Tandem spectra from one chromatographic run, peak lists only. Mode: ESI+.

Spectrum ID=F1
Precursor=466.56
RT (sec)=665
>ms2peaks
[466.53,999]; [226.95,67]; [466.36,58]; [352.80,53]; [466.32,47]; [464.53,47]
[426.26,41]; [464.30,39]; [466.81,38]; [386.24,37]; [214.25,36]; [308.48,35]
[322.74,35]; [354.81,35]; [463.73,34]; [270.32,33]; [447.30,32]; [286.98,31]
[268.37,31]; [242.32,30]; [436.49,30]; [136.05,29]

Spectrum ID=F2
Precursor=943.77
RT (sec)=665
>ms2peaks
[943.72,999]; [941.70,179]; [438.49,155]; [362.93,108]; [831.59,108]; [430.90,104]
[200.96,99]; [226.95,99]; [307.12,97]; [171.07,96]; [372.17,96]; [719.50,96]
[940.68,94]; [432.26,92]; [441.29,92]; [460.89,90]; [422.90,89]; [624.84,85]
[832.59,85]; [436.30,84]; [158.96,80]; [479.32,80]

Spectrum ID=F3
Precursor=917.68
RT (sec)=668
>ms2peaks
[917.63,999]; [857.61,174]; [351.10,138]; [914.67,137]; [226.95,125]; [915.68,125]
[858.61,108]; [333.10,106]; [745.48,102]; [293.10,73]; [315.08,72]; [805.48,72]
[287.09,70]; [311.12,70]; [158.96,64]; [312.13,61]; [639.28,57]; [305.11,51]
[566.89,51]; [746.48,51]; [391.28,48]; [218.93,47]

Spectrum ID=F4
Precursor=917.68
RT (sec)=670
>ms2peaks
[917.63,999]; [351.11,227]; [915.66,172]; [858.61,158]; [914.67,127]; [859.63,117]
[311.11,108]; [857.62,106]; [853.57,104]; [226.95,92]; [287.09,88]; [288.09,88]
[639.30,88]; [242.92,87]; [293.10,79]; [801.55,79]; [913.66,79]; [579.28,76]
[516.41,75]; [743.71,75]; [323.11,72]; [687.47,72]

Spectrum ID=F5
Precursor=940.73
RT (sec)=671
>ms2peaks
[226.95,999]; [940.68,334]; [702.87,328]; [634.87,263]; [158.96,234]; [362.93,231]
[498.90,220]; [430.91,200]; [566.89,200]; [374.16,197]; [227.95,183]; [832.58,171]
[940.76,171]; [168.13,151]; [117.63,148]; [224.17,148]; [856.20,148]; [226.99,146]
[456.84,143]; [99.82,140]; [937.80,140]; [636.88,137]

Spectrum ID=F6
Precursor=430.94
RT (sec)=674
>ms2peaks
[226.95,999]; [158.96,195]; [227.95,130]; [294.94,80]; [184.89,70]; [320.86,66]
[362.93,54]; [429.31,47]; [259.88,37]; [428.23,36]; [204.19,35]; [361.23,35]
[228.95,33]; [226.00,32]; [226.88,31]; [386.84,31]; [126.68,30]; [90.97,29]
[219.45,28]; [252.87,28]; [330.25,28]; [429.32,26]

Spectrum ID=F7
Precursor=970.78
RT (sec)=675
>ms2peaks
[226.95,999]; [362.92,805]; [970.72,561]; [305.10,516]; [352.11,503]; [158.96,433]
[861.56,413]; [351.11,371]; [333.10,359]; [913.67,322]; [702.86,301]; [801.54,297]
[770.84,293]; [914.68,285]; [839.53,268]; [402.21,260]; [260.09,256]; [509.55,252]
[968.68,252]; [838.84,244]; [967.68,235]; [287.09,227]

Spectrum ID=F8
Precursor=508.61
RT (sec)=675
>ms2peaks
[508.68,999]; [270.37,39]; [284.35,37]; [285.36,34]; [287.84,30]; [142.15,29]
[177.21,28]; [469.90,28]; [114.12,26]; [508.50,26]; [242.33,25]; [282.38,24]
[419.13,24]; [508.78,24]; [112.09,23]; [266.55,23]; [374.23,23]; [487.64,22]
[394.43,22]; [424.39,22]; [487.12,22]; [301.83,21]

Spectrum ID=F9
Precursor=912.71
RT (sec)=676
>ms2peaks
[912.85,999]; [226.99,817]; [351.18,811]; [159.00,546]; [391.36,488]; [323.17,476]
[581.33,470]; [857.77,470]; [631.38,458]; [333.16,411]; [909.71,405]; [445.33,388]
[537.33,335]; [745.62,335]; [287.23,329]; [404.33,329]; [279.14,323]; [324.74,323]
[229.14,317]; [305.17,317]; [269.12,311]; [225.01,300]

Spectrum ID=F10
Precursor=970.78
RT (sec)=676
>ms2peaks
[351.18,999]; [226.99,694]; [968.89,373]; [970.91,364]; [363.00,345]; [635.01,286]
[913.83,246]; [801.70,243]; [431.00,237]; [838.99,230]; [269.13,221]; [333.16,218]
[914.86,212]; [522.69,209]; [352.17,196]; [494.67,196]; [703.00,193]; [324.19,190]
[839.04,187]; [861.73,184]; [295.00,180]; [958.86,177]

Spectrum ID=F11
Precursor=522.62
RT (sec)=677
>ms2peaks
[522.80,999]; [520.77,45]; [270.42,33]; [227.03,14]; [378.89,14]; [389.00,13]
[346.20,12]; [288.15,12]; [228.55,12]; [311.23,12]; [506.30,11]; [347.69,11]
[394.35,11]; [522.63,11]; [202.99,10]; [320.98,10]; [471.45,10]; [522.24,10]
[234.98,10]; [167.05,9]; [294.36,9]; [455.30,9]

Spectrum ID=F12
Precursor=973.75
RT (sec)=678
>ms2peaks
[973.88,999]; [351.17,196]; [703.00,143]; [431.00,136]; [363.00,125]; [913.85,117]
[226.99,111]; [971.92,96]; [970.91,95]; [333.16,82]; [407.25,69]; [771.00,62]
[838.99,61]; [446.98,55]; [566.99,53]; [840.01,52]; [352.18,48]; [307.17,46]
[245.12,45]; [146.15,44]; [907.01,43]; [969.79,43]

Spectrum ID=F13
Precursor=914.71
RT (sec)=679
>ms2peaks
[914.85,999]; [351.17,939]; [911.84,903]; [551.37,838]; [912.83,832]; [857.77,819]
[227.00,784]; [333.16,634]; [305.15,497]; [699.66,485]; [315.14,479]; [591.35,443]
[277.19,377]; [445.34,359]; [241.93,353]; [911.72,347]; [333.13,341]; [58.42,335]
[805.66,335]; [850.91,335]; [619.66,323]; [172.11,317]

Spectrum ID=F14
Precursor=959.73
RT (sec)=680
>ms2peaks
[959.87,999]; [227.00,165]; [362.99,119]; [431.01,104]; [957.94,95]; [534.34,91]
[216.96,86]; [852.06,85]; [657.30,82]; [158.99,81]; [407.15,79]; [618.68,78]
[828.96,78]; [503.37,75]; [687.43,75]; [88.39,73]; [637.16,73]; [257.14,72]
[296.00,72]; [410.22,72]; [860.91,72]; [255.11,70]

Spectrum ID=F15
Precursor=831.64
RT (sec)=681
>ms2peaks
[831.76,999]; [719.61,202]; [720.62,154]; [226.99,79]; [828.86,65]; [362.99,64]
[431.01,64]; [476.10,61]; [760.73,60]; [607.45,51]; [135.08,49]; [358.14,47]
[389.95,47]; [488.96,46]; [692.01,46]; [765.62,46]; [564.90,45]; [593.00,44]
[156.98,42]; [366.97,41]; [379.29,41]; [775.67,41]

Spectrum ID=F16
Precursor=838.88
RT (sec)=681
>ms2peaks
[226.99,999]; [567.01,342]; [363.00,295]; [430.99,284]; [568.01,268]; [635.00,198]
[288.98,115]; [499.01,112]; [583.43,112]; [838.71,110]; [321.24,97]; [839.03,97]
[701.04,95]; [92.79,94]; [364.13,94]; [569.02,90]; [772.08,90]; [176.10,88]
[364.02,88]; [294.99,86]; [239.13,83]; [397.11,83]

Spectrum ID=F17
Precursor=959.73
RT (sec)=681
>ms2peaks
[959.87,999]; [227.00,376]; [243.99,184]; [363.00,159]; [955.83,121]; [471.96,119]
[888.84,107]; [273.13,99]; [721.51,99]; [847.72,99]; [607.43,96]; [924.25,94]
[760.75,92]; [928.03,92]; [189.13,90]; [322.17,90]; [540.99,90]; [770.94,90]
[810.94,90]; [368.95,87]; [831.71,87]; [494.66,83]

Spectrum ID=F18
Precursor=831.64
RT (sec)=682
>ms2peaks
[831.59,999]; [719.46,145]; [607.34,84]; [226.95,82]; [720.47,80]; [645.39,53]
[831.71,48]; [364.94,43]; [430.91,39]; [773.58,39]; [198.09,39]; [607.40,38]
[265.08,36]; [417.29,35]; [458.29,35]; [270.98,35]; [608.35,34]; [831.44,34]
[578.43,33]; [558.87,32]; [351.90,32]; [498.28,31]

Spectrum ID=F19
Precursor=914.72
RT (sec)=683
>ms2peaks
[914.67,999]; [351.11,989]; [333.10,933]; [226.95,637]; [857.61,595]; [911.66,470]
[311.11,390]; [323.12,348]; [912.66,348]; [293.18,275]; [348.14,261]; [308.09,251]
[859.64,251]; [805.51,247]; [306.10,244]; [425.18,240]; [800.54,237]; [305.11,233]
[693.37,230]; [243.07,205]; [640.28,198]; [910.75,198]

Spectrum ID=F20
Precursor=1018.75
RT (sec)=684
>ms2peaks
[1018.70,999]; [1015.73,790]; [226.95,739]; [1014.71,727]; [1016.73,702]; [1014.73,689]
[1018.76,576]; [958.67,226]; [406.20,216]; [407.18,216]; [349.13,191]; [360.16,191]
[957.66,191]; [494.58,182]; [239.12,175]; [954.70,172]; [350.13,169]; [275.12,163]
[321.13,163]; [90.98,157]; [329.24,154]; [342.11,154]

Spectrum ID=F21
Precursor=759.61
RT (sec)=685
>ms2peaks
[759.57,999]; [647.45,159]; [648.46,106]; [226.95,90]; [535.32,84]; [604.46,83]
[423.21,78]; [464.25,77]; [538.33,60]; [624.86,53]; [650.45,48]; [517.32,47]
[181.14,43]; [282.84,42]; [430.92,42]; [757.52,41]; [737.96,40]; [717.83,38]
[121.99,38]; [344.19,38]; [380.20,38]; [440.87,38]

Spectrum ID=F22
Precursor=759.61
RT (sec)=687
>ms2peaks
[759.57,999]; [647.45,237]; [535.32,194]; [650.47,113]; [352.81,103]; [625.88,92]
[226.95,86]; [538.32,82]; [648.46,81]; [756.53,80]; [536.33,77]; [647.52,74]
[539.32,71]; [620.45,71]; [492.34,64]; [216.92,62]; [556.88,61]; [298.27,60]
[217.10,59]; [382.23,59]; [446.33,57]; [492.99,57]

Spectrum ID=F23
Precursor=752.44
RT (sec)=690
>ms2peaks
[709.38,999]; [710.38,559]; [711.38,435]; [712.38,323]; [226.95,150]; [695.35,120]
[750.42,113]; [694.38,108]; [430.91,107]; [750.51,93]; [713.36,91]; [144.29,88]
[362.92,88]; [693.34,86]; [749.45,86]; [256.24,83]; [495.57,80]; [538.61,77]
[227.96,74]; [399.29,74]; [582.57,74]; [748.57,73]

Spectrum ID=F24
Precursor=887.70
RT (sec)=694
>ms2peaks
[887.65,999]; [887.56,107]; [226.95,97]; [775.53,93]; [776.55,46]; [494.56,44]
[753.55,34]; [549.24,32]; [498.89,30]; [665.42,28]; [294.97,27]; [158.96,27]
[610.27,26]; [725.38,26]; [777.54,26]; [383.41,25]; [591.27,25]; [464.89,24]
[362.93,23]; [498.63,23]; [550.24,23]; [663.40,23]

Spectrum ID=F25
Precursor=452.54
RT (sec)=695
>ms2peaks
[452.52,999]; [452.30,147]; [261.02,104]; [256.30,98]; [339.14,96]; [226.95,92]
[316.05,90]; [400.30,90]; [148.93,88]; [397.19,88]; [411.25,88]; [238.68,82]
[355.06,82]; [449.44,82]; [188.99,80]; [385.18,80]; [452.45,78]; [259.28,72]
[317.93,72]

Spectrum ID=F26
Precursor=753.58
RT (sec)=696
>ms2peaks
[709.38,999]; [753.55,890]; [711.38,695]; [226.95,610]; [710.38,569]; [712.39,408]
[497.31,221]; [158.97,141]; [313.27,141]; [749.50,139]; [528.55,128]; [693.36,128]
[206.35,126]; [706.59,122]; [265.98,115]; [748.63,113]; [198.13,109]; [362.93,109]
[298.91,106]; [498.70,106]; [498.31,100]; [705.50,100]

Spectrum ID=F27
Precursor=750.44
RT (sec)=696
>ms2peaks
[709.38,999]; [710.38,504]; [711.38,401]; [497.32,363]; [226.95,215]; [712.38,193]
[747.54,184]; [430.91,167]; [158.96,160]; [693.35,153]; [750.49,144]; [750.56,113]
[494.56,108]; [747.87,108]; [138.50,102]; [705.46,102]; [314.28,96]; [119.46,89]
[528.32,89]; [728.76,89]; [566.88,87]; [194.13,85]

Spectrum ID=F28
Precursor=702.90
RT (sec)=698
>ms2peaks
[431.00,999]; [227.00,790]; [159.00,289]; [363.00,264]; [567.01,245]; [699.62,201]
[634.99,137]; [295.00,134]; [499.00,134]; [699.13,130]; [364.00,95]; [636.05,83]
[289.15,75]; [669.13,75]; [641.65,71]; [490.96,68]; [643.46,68]; [329.31,66]
[700.76,66]; [465.35,64]; [663.58,63]; [670.09,62]

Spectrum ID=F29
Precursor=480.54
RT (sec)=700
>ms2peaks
[480.61,999]; [256.31,43]; [257.32,39]; [228.27,39]; [477.39,29]; [227.00,25]
[478.41,24]; [480.49,23]; [480.38,23]; [450.17,22]; [452.15,21]; [270.37,19]
[107.99,19]; [459.01,18]; [124.14,18]; [468.36,18]; [461.43,18]; [470.31,16]
[144.17,16]; [177.99,16]; [286.36,16]; [450.70,16]

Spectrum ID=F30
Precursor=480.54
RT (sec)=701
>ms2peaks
[480.61,999]; [256.31,166]; [480.70,51]; [254.33,45]; [228.28,43]; [477.41,42]
[478.63,40]; [326.41,39]; [229.28,35]; [447.34,34]; [334.10,32]; [448.14,27]
[477.33,27]; [140.17,27]; [258.33,26]; [161.34,26]; [124.65,25]; [284.34,25]
[441.74,24]; [242.33,24]; [257.32,24]; [477.62,24]

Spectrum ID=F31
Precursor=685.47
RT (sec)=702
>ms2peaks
[685.57,999]; [685.75,41]; [226.99,30]; [362.99,29]; [91.00,25]; [575.54,24]
[417.43,23]; [628.24,22]; [619.67,21]; [243.99,20]; [554.94,19]; [250.82,18]
[284.88,18]; [617.64,16]; [345.32,16]; [667.24,16]; [177.12,16]; [85.77,15]
[682.84,15]; [683.13,15]; [122.32,15]; [322.56,15]

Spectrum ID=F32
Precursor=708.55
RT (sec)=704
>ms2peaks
[708.51,999]; [495.26,993]; [663.45,506]; [551.32,502]; [664.46,460]; [496.27,428]
[552.33,325]; [607.39,257]; [439.20,237]; [665.46,206]; [383.13,202]; [226.95,185]
[608.40,165]; [497.27,137]; [327.07,115]; [706.14,102]; [494.56,99]; [706.49,93]
[47.22,87]; [430.91,86]; [158.97,82]; [686.82,82]

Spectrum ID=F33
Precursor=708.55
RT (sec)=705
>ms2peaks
[663.45,999]; [708.51,901]; [495.26,840]; [664.45,582]; [551.33,340]; [496.27,292]
[439.20,193]; [607.39,176]; [552.33,142]; [497.27,125]; [608.39,124]; [440.20,100]
[665.46,77]; [430.91,53]; [226.95,52]; [553.33,47]; [666.45,43]; [441.21,39]
[609.39,38]; [457.33,37]; [705.46,33]; [284.10,30]

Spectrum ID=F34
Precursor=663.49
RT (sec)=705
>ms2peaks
[663.45,999]; [495.26,865]; [439.20,351]; [496.27,270]; [226.95,257]; [551.32,215]
[607.38,211]; [383.14,176]; [441.22,174]; [440.21,172]; [661.47,142]; [158.96,115]
[164.95,106]; [294.93,102]; [599.44,102]; [362.92,100]; [342.20,98]; [526.85,93]
[566.49,93]; [254.28,91]; [661.91,91]; [338.35,89]

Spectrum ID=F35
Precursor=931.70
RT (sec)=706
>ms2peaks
[931.65,999]; [928.68,705]; [929.68,427]; [226.95,355]; [323.11,309]; [927.66,228]
[819.58,163]; [819.52,140]; [362.91,138]; [868.65,133]; [820.56,125]; [306.11,118]
[392.82,116]; [593.28,116]; [532.86,114]; [621.88,114]; [816.55,110]; [815.56,107]
[235.20,99]; [324.12,99]; [356.15,97]; [498.89,97]

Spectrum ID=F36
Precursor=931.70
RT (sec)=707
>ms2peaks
[931.65,999]; [928.68,375]; [323.11,367]; [226.95,303]; [929.71,281]; [929.67,251]
[685.44,243]; [305.10,205]; [872.63,172]; [324.12,158]; [158.96,152]; [871.61,145]
[501.32,100]; [819.54,100]; [927.67,98]; [259.60,96]; [62.82,95]; [307.12,85]
[840.71,85]; [874.66,84]; [259.10,82]; [264.13,81]

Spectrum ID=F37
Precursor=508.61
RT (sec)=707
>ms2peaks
[508.58,999]; [256.26,142]; [226.94,106]; [284.29,91]; [453.82,64]; [239.24,58]
[277.11,56]; [234.88,54]; [340.98,53]; [356.03,51]; [270.31,49]; [505.30,49]
[506.52,44]; [198.44,43]; [324.32,43]; [465.52,43]; [254.29,42]; [271.32,42]
[442.29,42]; [223.55,41]; [333.48,41]; [258.88,39]

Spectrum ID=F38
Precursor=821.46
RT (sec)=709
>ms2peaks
[685.43,999]; [686.44,385]; [161.11,261]; [226.95,215]; [818.65,196]; [687.44,149]
[819.65,127]; [482.27,101]; [163.12,100]; [821.40,95]; [428.25,93]; [594.40,93]
[133.03,89]; [809.48,85]; [242.96,81]; [706.50,81]; [242.93,78]; [179.40,76]
[232.07,76]; [307.13,76]; [754.54,76]; [679.48,74]

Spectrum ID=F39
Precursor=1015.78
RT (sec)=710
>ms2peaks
[1015.73,999]; [1012.70,289]; [349.13,257]; [954.70,217]; [367.14,174]; [350.13,171]
[303.12,166]; [1013.71,160]; [686.45,152]; [903.62,125]; [331.12,108]; [355.28,108]
[759.52,106]; [956.71,98]; [226.95,97]; [958.62,97]; [685.44,94]; [952.68,92]
[158.96,91]; [385.18,91]; [269.11,88]; [368.15,88]

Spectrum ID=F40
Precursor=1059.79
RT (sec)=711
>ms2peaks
[1059.73,999]; [1057.77,314]; [1056.77,252]; [362.92,194]; [887.61,194]; [378.13,173]
[226.95,169]; [359.11,166]; [996.74,164]; [331.12,147]; [1055.73,145]; [430.92,139]
[685.44,126]; [405.19,124]; [182.04,120]; [377.12,120]; [242.93,117]; [398.16,115]
[1057.71,109]; [396.36,107]; [406.19,107]; [1000.70,105]

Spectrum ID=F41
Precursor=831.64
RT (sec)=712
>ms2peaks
[831.59,999]; [719.46,103]; [720.47,52]; [226.95,44]; [267.08,36]; [430.91,31]
[607.35,31]; [391.28,27]; [831.46,27]; [285.10,23]; [775.53,21]; [608.34,21]
[158.96,18]; [589.32,18]; [420.87,16]; [663.41,16]; [498.90,15]; [496.34,15]
[721.47,15]; [791.01,14]; [335.21,13]; [175.12,12]

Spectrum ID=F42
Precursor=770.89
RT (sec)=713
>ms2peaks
[226.95,999]; [158.96,292]; [291.19,230]; [498.91,219]; [430.92,198]; [566.89,198]
[108.08,144]; [227.95,136]; [634.89,123]; [48.79,111]; [483.99,110]; [294.94,100]
[362.93,100]; [704.91,100]; [49.25,98]; [438.26,98]; [207.96,94]; [713.57,88]
[364.99,85]; [585.85,85]; [648.47,85]; [663.45,85]

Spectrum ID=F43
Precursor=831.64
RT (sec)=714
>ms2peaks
[831.60,999]; [719.47,168]; [226.95,44]; [720.47,41]; [773.58,37]; [267.09,36]
[721.48,26]; [607.34,25]; [430.91,24]; [221.08,24]; [645.40,23]; [285.09,23]
[831.41,20]; [589.34,18]; [774.60,17]; [828.72,17]; [634.86,16]; [692.83,15]
[274.16,14]; [391.27,13]; [692.77,13]; [498.90,12]

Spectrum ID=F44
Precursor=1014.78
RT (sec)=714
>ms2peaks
[1014.73,999]; [1012.71,362]; [349.13,263]; [406.18,216]; [957.65,184]; [158.96,182]
[899.62,148]; [903.61,146]; [226.95,143]; [943.72,139]; [955.71,133]; [321.13,130]
[367.13,126]; [685.43,126]; [840.57,122]; [196.23,116]; [342.16,111]; [438.26,109]
[1013.15,109]; [954.70,107]; [306.29,105]; [320.20,105]

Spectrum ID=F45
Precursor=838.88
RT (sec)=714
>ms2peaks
[226.95,999]; [566.89,474]; [702.87,452]; [362.93,344]; [430.91,233]; [584.26,221]
[158.97,197]; [228.96,148]; [835.61,132]; [770.85,130]; [774.60,130]; [294.95,127]
[173.09,110]; [722.50,103]; [838.86,103]; [196.49,100]; [408.96,100]; [660.80,100]
[182.19,98]; [227.95,94]; [233.08,94]; [430.98,92]

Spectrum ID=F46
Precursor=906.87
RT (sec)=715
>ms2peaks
[226.99,999]; [158.99,385]; [362.99,335]; [634.99,327]; [702.99,227]; [430.99,202]
[839.64,193]; [903.78,191]; [906.73,170]; [228.00,162]; [771.00,157]; [903.72,152]
[249.15,150]; [498.99,148]; [904.93,145]; [904.71,134]; [295.00,121]; [491.03,118]
[243.20,114]; [886.71,111]; [566.99,109]; [608.98,109]

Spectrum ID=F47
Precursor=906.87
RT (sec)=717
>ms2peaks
[227.03,999]; [771.13,302]; [635.10,248]; [567.09,219]; [431.06,199]; [363.06,192]
[703.12,179]; [904.90,176]; [295.04,160]; [839.78,120]; [903.88,111]; [307.18,108]
[508.76,107]; [704.11,107]; [323.22,104]; [159.02,98]; [59.09,92]; [499.08,91]
[839.13,90]; [147.78,87]; [840.79,84]; [905.06,84]

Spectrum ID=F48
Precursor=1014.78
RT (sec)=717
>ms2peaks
[1015.08,999]; [349.25,421]; [1013.06,376]; [227.03,340]; [959.02,217]; [945.06,173]
[956.02,173]; [285.21,157]; [388.31,153]; [367.27,151]; [404.32,138]; [65.33,128]
[409.29,120]; [560.53,120]; [1012.09,120]; [154.26,118]; [339.21,114]; [955.04,114]
[1011.07,114]; [62.78,107]; [522.79,107]; [942.18,107]

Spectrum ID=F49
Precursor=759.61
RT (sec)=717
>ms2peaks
[759.84,999]; [647.68,231]; [523.79,220]; [536.50,174]; [757.28,157]; [227.04,140]
[492.51,123]; [234.24,121]; [651.70,121]; [535.52,117]; [491.05,112]; [551.61,110]
[57.54,106]; [363.07,106]; [756.80,102]; [392.40,98]; [216.21,97]; [727.75,93]
[347.40,91]; [757.89,91]; [305.28,89]; [359.19,89]

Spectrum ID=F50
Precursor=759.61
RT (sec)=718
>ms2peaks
[759.83,999]; [647.67,324]; [648.67,246]; [759.48,188]; [227.03,174]; [535.51,168]
[757.94,164]; [625.07,122]; [757.86,118]; [757.30,108]; [300.41,106]; [499.08,98]
[448.49,96]; [357.26,92]; [649.69,92]; [405.32,90]; [489.04,90]; [74.37,88]
[253.47,88]; [285.11,88]; [557.01,88]; [660.74,88]

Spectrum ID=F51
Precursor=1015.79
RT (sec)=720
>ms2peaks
[1016.10,999]; [349.25,752]; [1014.06,540]; [1013.05,478]; [958.00,319]; [331.23,298]
[903.93,266]; [339.22,234]; [479.43,223]; [321.24,189]; [350.26,186]; [388.32,178]
[286.13,175]; [944.05,159]; [363.05,157]; [360.37,149]; [404.35,149]; [446.33,149]
[1013.75,146]; [1013.79,138]; [402.09,136]; [367.27,133]

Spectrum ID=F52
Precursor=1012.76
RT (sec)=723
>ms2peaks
[1012.89,999]; [226.99,887]; [1009.92,728]; [954.87,558]; [159.00,510]; [1010.93,430]
[339.16,420]; [388.26,420]; [498.98,393]; [703.00,377]; [557.03,335]; [146.14,319]
[349.20,313]; [391.35,308]; [838.99,308]; [406.27,298]; [430.99,298]; [477.42,292]
[944.91,292]; [424.29,287]; [307.24,282]; [342.23,282]

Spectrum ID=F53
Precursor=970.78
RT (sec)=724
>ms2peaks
[226.99,999]; [351.17,726]; [352.18,543]; [970.90,516]; [333.16,376]; [838.99,366]
[430.99,360]; [362.99,343]; [913.85,336]; [771.00,330]; [914.84,310]; [425.25,296]
[873.00,240]; [309.19,223]; [702.98,223]; [801.69,216]; [261.16,213]; [245.12,200]
[967.92,193]; [320.93,190]; [136.08,186]; [207.18,186]

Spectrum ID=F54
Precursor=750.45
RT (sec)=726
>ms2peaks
[709.37,999]; [711.38,397]; [710.38,319]; [226.95,281]; [685.43,183]; [747.53,181]
[685.44,176]; [747.59,158]; [362.92,138]; [566.87,134]; [712.37,123]; [747.55,123]
[430.92,118]; [393.72,116]; [685.51,116]; [725.59,116]; [748.56,116]; [208.00,112]
[693.08,109]; [746.52,105]; [750.52,103]; [310.91,100]

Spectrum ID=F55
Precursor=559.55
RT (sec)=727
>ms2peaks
[559.52,999]; [516.51,249]; [226.94,212]; [559.39,185]; [294.94,92]; [218.91,90]
[518.52,87]; [557.36,84]; [459.10,82]; [357.16,75]; [500.90,75]; [158.96,71]
[556.85,71]; [376.88,70]; [437.90,70]; [243.93,68]; [362.94,66]; [557.11,66]
[302.29,64]; [354.89,64]; [499.17,64]; [188.01,63]

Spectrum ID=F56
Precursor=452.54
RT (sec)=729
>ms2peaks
[452.52,999]; [207.09,102]; [178.99,90]; [181.95,88]; [451.01,86]; [414.27,85]
[261.03,81]; [297.34,75]; [335.94,75]; [413.27,75]; [226.96,67]; [228.27,67]
[242.28,67]

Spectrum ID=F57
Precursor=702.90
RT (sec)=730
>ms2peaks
[430.91,999]; [226.95,932]; [158.97,500]; [362.93,399]; [566.89,386]; [498.90,211]
[90.98,184]; [494.56,163]; [294.94,120]; [495.26,115]; [228.96,109]; [290.10,102]
[363.93,95]; [466.53,95]; [699.52,93]; [369.63,91]; [159.42,87]; [571.27,87]
[198.90,83]; [264.17,83]; [388.89,83]; [364.94,82]

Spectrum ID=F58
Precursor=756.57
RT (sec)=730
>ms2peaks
[756.54,999]; [226.95,604]; [685.43,575]; [647.45,569]; [420.88,365]; [711.38,360]
[575.43,340]; [756.70,320]; [119.20,295]; [753.56,295]; [158.97,285]; [686.45,285]
[754.43,275]; [712.40,265]; [756.39,265]; [690.53,260]; [90.98,250]; [242.93,250]
[696.37,245]; [271.07,240]; [430.91,240]; [489.38,240]

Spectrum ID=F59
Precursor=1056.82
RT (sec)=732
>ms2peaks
[1056.77,999]; [377.12,500]; [1054.75,414]; [430.91,384]; [146.12,324]; [999.73,320]
[226.95,317]; [395.13,294]; [451.20,291]; [378.12,265]; [146.14,253]; [158.96,253]
[233.12,227]; [522.60,224]; [923.77,224]; [1000.71,220]; [947.60,216]; [331.12,212]
[855.83,209]; [1001.70,209]; [478.31,205]; [864.16,194]

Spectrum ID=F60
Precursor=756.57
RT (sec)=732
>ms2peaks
[756.52,999]; [226.95,775]; [712.39,588]; [193.74,541]; [575.40,532]; [702.86,513]
[347.97,495]; [352.81,485]; [648.44,485]; [754.64,476]; [243.94,457]; [264.17,457]
[685.42,448]; [430.98,439]; [299.82,429]; [463.34,429]; [755.04,429]; [158.97,420]
[362.94,420]; [692.88,420]; [283.16,392]; [294.94,392]

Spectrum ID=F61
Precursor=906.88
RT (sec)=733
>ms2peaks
[226.95,999]; [430.92,272]; [158.96,231]; [770.84,186]; [903.54,184]; [771.85,176]
[702.86,165]; [294.94,163]; [634.87,139]; [565.24,135]; [838.85,133]; [362.92,125]
[904.58,125]; [51.07,121]; [626.27,121]; [498.90,112]; [565.34,110]; [583.25,108]
[334.16,106]; [279.09,104]; [539.27,104]; [325.09,100]

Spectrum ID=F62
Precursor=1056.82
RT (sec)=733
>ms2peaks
[1056.76,999]; [377.12,424]; [226.95,313]; [305.13,274]; [146.12,242]; [999.71,193]
[395.13,172]; [1054.75,170]; [430.90,165]; [333.13,154]; [362.93,154]; [158.96,143]
[1052.79,136]; [498.90,131]; [522.59,122]; [202.12,120]; [295.11,120]; [761.53,120]
[432.14,116]; [378.13,113]; [1001.91,113]; [220.15,111]

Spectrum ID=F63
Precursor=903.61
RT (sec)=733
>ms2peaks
[226.95,999]; [903.56,397]; [362.92,363]; [158.96,308]; [565.26,250]; [430.92,234]
[770.85,232]; [634.89,209]; [498.90,189]; [539.26,159]; [227.94,147]; [521.25,143]
[901.56,141]; [625.27,139]; [566.89,133]; [503.25,123]; [537.24,113]; [702.85,109]
[899.68,109]; [240.17,107]; [242.93,105]; [531.25,103]

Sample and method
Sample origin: Cyanobacteria
MS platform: maXis
Preparation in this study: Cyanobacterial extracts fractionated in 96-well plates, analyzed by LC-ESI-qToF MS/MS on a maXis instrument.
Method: LC-ESI-qToF MS/MS, maXis
Study: Cyanobacteria
